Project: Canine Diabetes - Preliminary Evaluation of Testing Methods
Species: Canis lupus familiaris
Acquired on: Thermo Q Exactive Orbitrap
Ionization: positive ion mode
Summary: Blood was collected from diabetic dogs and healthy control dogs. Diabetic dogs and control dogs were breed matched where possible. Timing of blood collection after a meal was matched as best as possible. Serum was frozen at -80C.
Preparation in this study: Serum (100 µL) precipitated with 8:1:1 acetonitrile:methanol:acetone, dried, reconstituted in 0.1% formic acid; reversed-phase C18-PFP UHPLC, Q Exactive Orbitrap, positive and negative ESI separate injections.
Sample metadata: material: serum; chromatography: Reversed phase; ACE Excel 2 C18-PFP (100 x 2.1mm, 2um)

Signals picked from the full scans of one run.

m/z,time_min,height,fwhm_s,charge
91.5044,11.60,5.7e5,9,-
82.0220,11.60,4.5e5,1,-
514.3944,11.60,2.0e5,8,1
83.5168,11.62,1.8e5,4,-
89.0081,11.62,2.8e5,2,-
169.1219,11.63,1.8e5,6,-
295.2259,11.63,9.0e5,3,1
70.0124,11.63,5.0e5,2,-
348.2734,11.63,2.1e5,4,-
83.5168,11.64,1.7e5,3,-
205.6138,11.64,1.3e6,4,2
316.2473,11.64,2.3e5,2,1
226.1269,11.65,3.3e5,4,1
353.2289,11.65,1.4e6,4,1
313.2364,11.65,7.2e5,4,1
70.0125,11.66,5.0e5,4,-
82.0221,11.66,4.4e5,2,-
89.0081,11.66,2.9e5,1,-
225.1479,11.66,2.1e5,2,-
113.0593,11.66,2.7e5,3,-
348.2007,11.67,7.2e5,2,1
353.1561,11.67,4.3e5,2,1
500.3601,11.67,2.2e5,9,1
82.0220,11.68,4.4e5,1,-
89.0081,11.68,3.2e5,2,-
470.3678,11.68,2.2e5,7,-
102.0064,11.68,2.4e5,4,-
540.3649,11.69,3.8e5,4,1
89.5066,11.70,1.1e6,2,-
104.1067,11.70,2.2e5,8,-
82.0221,11.70,4.6e5,3,-
89.0081,11.70,3.3e5,3,-
70.0125,11.72,4.7e5,7,-
447.3096,11.75,4.6e5,2,1
82.0221,11.75,4.3e5,4,-
89.0081,11.75,2.9e5,2,-
478.3474,11.76,2.7e5,10,-
660.4883,11.76,1.8e5,8,-
102.0068,11.76,2.4e5,5,-
213.1480,11.77,1.7e5,2,-
89.5066,11.77,1.2e6,7,-
102.0609,11.77,2.4e5,21,-
84.0637,11.78,3.7e5,14,-
113.0594,11.79,9.2e5,2,1
287.1482,11.79,2.4e5,2,1
102.0065,11.79,2.3e5,6,-
456.3339,11.81,2.9e5,10,2
573.4064,11.81,1.8e5,9,1
82.0221,11.82,4.3e5,4,-
89.0081,11.82,3.2e5,6,-
89.5066,11.83,1.1e6,2,-
616.4623,11.83,2.2e5,9,-
378.2393,11.83,2.1e5,2,1
91.5044,11.85,6.7e5,13,-
70.0125,11.85,4.7e5,7,-
209.1532,11.85,1.7e5,3,-
434.3208,11.86,3.0e5,9,-
551.3942,11.87,2.4e5,9,-
188.0613,11.88,1.9e5,3,2
83.5168,11.88,1.7e5,2,-
214.0890,11.88,2.9e5,2,-
412.3076,11.89,2.4e5,10,-
91.5044,11.89,6.7e5,2,-
482.3678,11.90,3.4e5,5,1
89.0081,11.90,3.5e5,2,-
529.3812,11.91,2.7e5,11,-
89.5066,11.91,1.2e6,4,-
82.0221,11.91,4.2e5,5,-
282.2055,11.92,1.7e5,2,-
91.5044,11.94,7.7e5,8,-
572.4360,11.94,2.3e5,8,-
70.0125,11.95,4.5e5,9,-
89.5066,11.95,1.2e6,2,-
169.1583,11.96,2.4e5,3,-
89.0081,11.96,3.4e5,2,-
89.5066,11.96,1.1e6,1,-
507.3682,11.97,3.5e5,10,-
520.3390,11.97,1.8e5,10,1
507.8697,11.98,1.9e5,10,-
89.5066,12.00,1.2e6,2,-
89.0081,12.00,3.3e5,3,-
82.0221,12.01,4.2e5,12,-
476.8416,12.02,1.8e5,9,-
485.8564,12.02,2.3e5,10,-
89.0081,12.04,3.4e5,2,-
485.3550,12.04,4.3e5,9,-
602.4282,12.04,2.1e5,9,2
102.0063,12.04,1.9e5,2,-
528.4096,12.05,2.1e5,6,1
89.0081,12.05,3.2e5,1,-
185.1532,12.07,3.1e5,5,1
502.2919,12.07,2.5e5,4,1
102.0067,12.07,1.9e5,1,-
89.0081,12.08,3.7e5,1,-
89.5066,12.09,1.2e6,5,-
718.5299,12.09,2.2e5,9,1
454.8284,12.09,1.9e5,8,1
230.2472,12.09,6.4e5,2,1
580.4155,12.09,2.6e5,9,2
89.5066,12.11,1.2e6,1,-
277.1791,12.11,9.0e5,2,1
262.1430,12.11,3.6e5,2,1
463.3418,12.11,3.7e5,9,2
89.0080,12.12,3.6e5,1,-
558.4020,12.15,3.5e5,9,-
89.5066,12.15,1.2e6,3,-
558.9038,12.16,1.8e5,9,-
216.0957,12.16,3.4e5,2,2
441.3287,12.17,3.5e5,10,2
653.4623,12.17,1.7e5,9,2
171.1376,12.17,6.6e5,3,1
186.2213,12.17,2.8e5,2,1
674.5040,12.17,2.0e5,9,-
153.1271,12.17,1.9e5,3,-
82.0221,12.18,4.0e5,2,-
89.0081,12.18,3.9e5,1,-
70.0125,12.18,4.1e5,23,-
209.1531,12.18,2.7e5,3,1
227.2000,12.20,1.9e5,3,-
89.5066,12.21,1.4e6,3,-
536.3897,12.21,3.4e5,10,2
527.8757,12.22,1.7e5,9,2
89.0081,12.25,3.6e5,1,-
631.4449,12.25,1.8e5,9,1
514.3762,12.26,3.6e5,10,-
419.3156,12.26,2.5e5,8,1
376.2010,12.26,2.0e5,3,1
630.4775,12.26,1.8e5,9,-
89.5066,12.26,1.3e6,2,-
302.2141,12.27,2.0e5,2,1
89.5066,12.27,1.2e6,1,-
514.8778,12.27,2.3e5,8,2
540.4096,12.28,2.8e5,5,1
505.8628,12.29,1.7e5,7,-
89.5066,12.29,1.3e6,3,-
609.4362,12.30,2.3e5,10,-
89.0081,12.31,4.0e5,3,-
492.8645,12.32,2.1e5,9,-
413.2863,12.32,2.6e5,2,1
391.3046,12.32,1.7e5,2,1
183.1740,12.34,2.2e5,4,1
483.8495,12.34,1.8e5,8,2
129.1272,12.35,7.4e5,2,1
492.3631,12.35,3.7e5,11,1
111.1165,12.35,1.8e5,2,-
89.5066,12.35,1.3e6,1,-
82.0221,12.35,3.4e5,37,-
329.0041,12.35,2.4e5,3,-
327.0071,12.35,2.5e5,3,-
587.4213,12.36,2.6e5,10,-
89.0081,12.37,4.0e5,5,-
89.5066,12.40,1.4e6,4,-
149.0230,12.40,1.9e5,3,-
177.0542,12.40,7.1e5,3,1
223.0958,12.40,6.5e5,3,1
354.2839,12.40,9.4e5,3,1
380.2549,12.41,4.8e5,3,1
272.2576,12.42,1.9e5,3,-
732.5461,12.43,1.9e5,9,1
470.3497,12.43,3.4e5,9,-
89.5066,12.43,1.3e6,1,-
461.8363,12.43,1.9e5,7,-
191.1426,12.44,9.5e5,2,1
213.1479,12.44,1.8e5,3,-
565.4098,12.45,2.8e5,10,2
470.8515,12.45,1.8e5,8,2
89.0081,12.46,4.2e5,2,-
102.0067,12.46,1.8e5,2,-
278.2082,12.47,2.9e5,9,1
89.0081,12.48,3.9e5,1,-
89.5066,12.48,1.3e6,2,-
543.3965,12.48,3.1e5,8,2
256.2263,12.49,3.7e5,14,1
448.3365,12.49,2.8e5,9,-
638.4575,12.49,1.9e5,9,2
89.0081,12.51,4.3e5,2,-
89.5066,12.52,1.3e6,1,-
228.1195,12.52,1.1e6,2,2
773.4925,12.52,4.0e5,2,1
768.5368,12.53,5.2e5,2,1
236.1056,12.53,1.9e5,2,2
407.3006,12.53,8.6e5,3,1
84.0637,12.53,5.7e5,53,-
257.6190,12.53,4.2e5,2,-
419.3002,12.53,2.2e5,2,-
542.3229,12.54,6.2e5,3,1
157.1221,12.54,2.3e5,3,-
89.0081,12.55,4.1e5,1,-
104.1068,12.55,2.3e5,3,-
91.5044,12.55,1.0e6,32,-
468.3076,12.55,1.3e6,3,1
274.1438,12.55,1.8e5,3,2
111.1165,12.56,4.3e5,2,1
217.1792,12.56,2.4e5,2,-
199.1688,12.56,8.3e5,3,1
209.1531,12.56,7.2e5,2,1
193.1219,12.57,1.8e5,3,1
521.3832,12.57,3.1e5,11,-
616.4439,12.57,2.0e5,11,-
99.0138,12.58,1.8e5,32,-
89.0081,12.59,4.4e5,2,-
70.0125,12.59,3.3e5,14,-
179.1062,12.60,1.3e6,2,1
521.8854,12.60,1.8e5,9,-
89.0081,12.61,4.6e5,4,-
219.1123,12.62,3.0e5,2,-
263.1020,12.62,2.4e5,2,-
92.5031,12.63,1.7e5,2,-
494.3232,12.63,3.8e5,3,1
209.1167,12.63,2.6e5,2,1
594.4314,12.63,1.7e5,9,2
104.1068,12.66,3.4e5,4,-
290.2083,12.66,2.8e5,3,1
298.6247,12.66,1.8e5,2,2
299.6247,12.67,3.8e5,3,2
268.2263,12.67,3.0e5,2,1
564.3050,12.67,2.6e5,2,1
290.6383,12.67,7.1e5,2,2
99.0137,12.68,1.8e5,2,-
180.1015,12.68,3.0e5,2,-
499.3707,12.68,2.6e5,9,2
356.2781,12.69,3.1e5,3,1
572.4169,12.69,1.7e5,11,-
219.1949,12.70,1.8e5,2,-
89.0081,12.70,4.3e5,2,-
512.3333,12.70,2.3e5,2,1
92.5031,12.70,1.7e5,2,-
110.9892,12.71,1.7e5,4,-
518.3231,12.71,4.7e5,3,1
99.0137,12.72,1.9e5,8,-
89.0081,12.74,4.4e5,1,-
208.0983,12.76,1.0e6,2,2
437.1922,12.76,4.4e5,2,1
415.2111,12.76,1.9e5,2,1
111.0509,12.76,1.8e5,9,-
197.1531,12.76,1.7e5,6,-
299.2571,12.77,2.8e5,2,1
281.2467,12.77,2.2e5,3,1
92.5031,12.77,1.9e5,2,-
197.5363,12.78,1.8e5,3,-
70.0124,12.78,2.7e5,5,-
266.6383,12.79,6.0e5,3,2
104.1067,12.79,2.9e5,6,-
516.3050,12.79,2.9e5,5,1
550.4054,12.79,1.9e5,8,2
274.6246,12.79,1.8e5,5,-
275.6248,12.79,2.8e5,3,2
477.3574,12.79,2.2e5,10,-
89.0081,12.80,5.2e5,3,-
192.1034,12.82,6.2e5,2,2
181.9878,12.82,3.1e5,77,-
89.0081,12.82,4.9e5,2,-
92.5031,12.82,1.7e5,1,-
227.1999,12.85,2.2e5,3,-
223.1322,12.85,2.8e5,2,1
344.2783,12.86,2.4e5,3,1
482.3222,12.87,2.2e5,3,1
478.2919,12.87,3.8e5,2,1
411.2623,12.87,2.1e5,43,-
92.5031,12.87,1.8e5,7,-
410.7607,12.89,3.9e5,56,-
251.1633,12.89,2.2e5,2,1
277.2365,12.89,1.9e5,2,-
423.7686,12.89,1.7e5,46,-
89.0081,12.89,5.1e5,2,-
294.2631,12.89,2.4e5,2,1
299.2184,12.89,2.0e5,2,1
91.0084,12.90,2.4e5,47,-
89.0081,12.90,5.0e5,3,-
133.0328,12.91,3.9e5,45,-
270.6227,12.91,3.1e5,2,2
116.5240,12.91,2.9e5,42,-
279.6091,12.91,2.1e5,2,-
111.0516,12.91,1.9e5,3,-
193.5035,12.91,1.7e5,26,-
110.5219,12.91,1.1e6,99,-
99.0138,12.91,2.0e5,16,-
89.5065,12.92,1.4e6,1,-
526.2918,12.92,7.2e5,2,1
165.1131,12.92,1.7e5,93,-
339.2496,12.94,2.5e5,2,1
219.1374,12.94,6.3e5,2,2
317.2676,12.95,5.3e5,2,1
228.1237,12.95,5.2e5,2,2
229.1212,12.95,1.9e5,2,2
281.2466,12.95,6.1e5,3,1
255.1923,12.95,2.4e5,2,-
185.1531,12.95,2.8e5,6,-
233.2104,12.95,2.4e5,2,1
542.3206,12.96,1.0e6,2,1
484.3845,12.96,2.1e5,5,1
288.6325,12.96,1.1e6,3,2
289.6300,12.96,3.9e5,3,-
287.6324,12.96,5.0e5,3,2
287.1342,12.96,1.8e5,3,-
89.5066,12.98,1.4e6,2,-
299.6324,12.98,6.9e5,3,2
301.6302,12.98,6.1e5,3,2
299.1340,12.98,2.5e5,2,-
184.0732,12.98,1.8e5,4,-
566.3203,12.99,1.1e6,3,1
233.1894,12.99,3.4e5,2,1
312.6323,12.99,2.0e5,2,2
440.3572,12.99,3.1e5,5,1
303.6459,12.99,2.6e5,2,2
92.5031,12.99,1.7e5,2,-
250.1178,13.00,4.3e5,2,-
89.0080,13.01,5.0e5,3,-
140.0679,13.02,9.2e5,5,1
267.6090,13.03,2.4e5,3,-
92.5031,13.03,1.9e5,2,-
258.6227,13.03,2.5e5,3,2
804.5497,13.03,3.3e5,10,1
282.6226,13.03,2.6e5,3,2
259.1896,13.03,2.6e5,2,1
270.6226,13.04,6.1e5,3,2
279.6091,13.04,6.0e5,2,2
396.3309,13.04,3.7e5,6,-
524.2735,13.04,1.8e5,2,1
291.6093,13.04,1.8e5,2,2
830.5656,13.04,1.7e5,6,-
278.6089,13.04,2.5e5,2,2
280.6067,13.04,2.2e5,2,2
109.0225,13.05,8.6e5,98,-
89.0081,13.05,5.1e5,3,-
197.1894,13.05,2.2e5,4,1
401.2865,13.05,1.8e5,5,1
92.5031,13.05,2.0e5,1,-
70.0124,13.06,2.4e5,9,-
209.1531,13.07,8.4e5,2,1
89.5065,13.09,9.4e5,1,-
312.6324,13.09,5.4e5,3,-
311.6324,13.09,2.8e5,3,2
357.2601,13.09,1.9e5,6,-
352.3055,13.09,4.0e5,6,1
313.6302,13.09,2.2e5,2,2
303.6460,13.10,5.4e5,3,2
300.1340,13.10,5.0e5,4,-
590.3203,13.10,2.6e5,3,1
299.1340,13.10,6.1e5,3,-
302.1317,13.10,5.5e5,3,2
335.2780,13.10,2.3e5,5,-
563.3122,13.10,2.7e5,3,2
313.1340,13.10,1.8e5,3,-
560.2980,13.11,5.5e5,3,2
121.0231,13.11,2.7e5,4,-
559.2983,13.11,2.4e5,3,-
84.0574,13.11,2.1e5,4,-
287.1341,13.11,6.0e5,4,-
551.3121,13.11,4.9e5,2,2
120.0253,13.12,6.3e5,3,-
572.2989,13.12,3.2e5,3,2
290.6293,13.12,3.1e5,3,-
289.1342,13.13,1.1e6,4,-
89.5065,13.13,9.8e5,2,-
104.1068,13.13,7.2e5,6,1
528.3078,13.13,3.6e5,2,1
548.2988,13.13,3.3e5,3,1
539.3116,13.13,2.7e5,3,2
197.1532,13.13,2.0e5,3,-
239.1272,13.13,7.0e5,2,1
308.2786,13.14,3.6e5,5,1
295.1895,13.14,3.1e5,3,-
291.2521,13.14,2.9e5,4,1
263.1999,13.15,4.0e5,2,1
431.3145,13.15,2.9e5,2,1
228.2680,13.15,6.2e5,6,1
313.2343,13.15,2.6e5,7,1
89.0081,13.16,5.3e5,3,-
91.0081,13.16,2.1e5,2,-
411.2623,13.17,1.9e5,23,-
99.0138,13.17,1.8e5,7,-
297.2416,13.17,1.8e5,2,1
89.0081,13.19,5.2e5,1,-
92.5032,13.19,2.2e5,6,-
440.3572,13.19,1.8e5,3,-
208.0389,13.19,1.7e5,24,-
313.6403,13.20,2.5e5,3,2
304.6539,13.20,2.5e5,3,2
97.5144,13.20,2.3e5,24,-
199.1688,13.21,3.7e5,4,1
91.0275,13.21,2.2e5,21,-
358.2940,13.22,4.4e5,3,1
92.5031,13.23,2.1e5,2,-
82.0221,13.23,2.0e5,8,-
396.3308,13.24,2.3e5,3,1
454.2916,13.25,3.7e5,3,1
91.0084,13.25,2.6e5,11,-
508.3389,13.25,1.1e6,3,1
89.0081,13.25,5.3e5,4,-
157.1221,13.25,2.8e5,3,1
92.5031,13.25,1.9e5,1,-
528.3075,13.25,8.3e5,2,1
269.1639,13.25,3.9e5,2,1
223.9877,13.26,3.9e5,144,-
255.2311,13.26,8.0e5,2,1
273.2415,13.26,2.5e5,2,1
140.0679,13.27,8.4e5,10,-
423.7685,13.27,1.8e5,23,-
116.5240,13.28,2.7e5,23,-
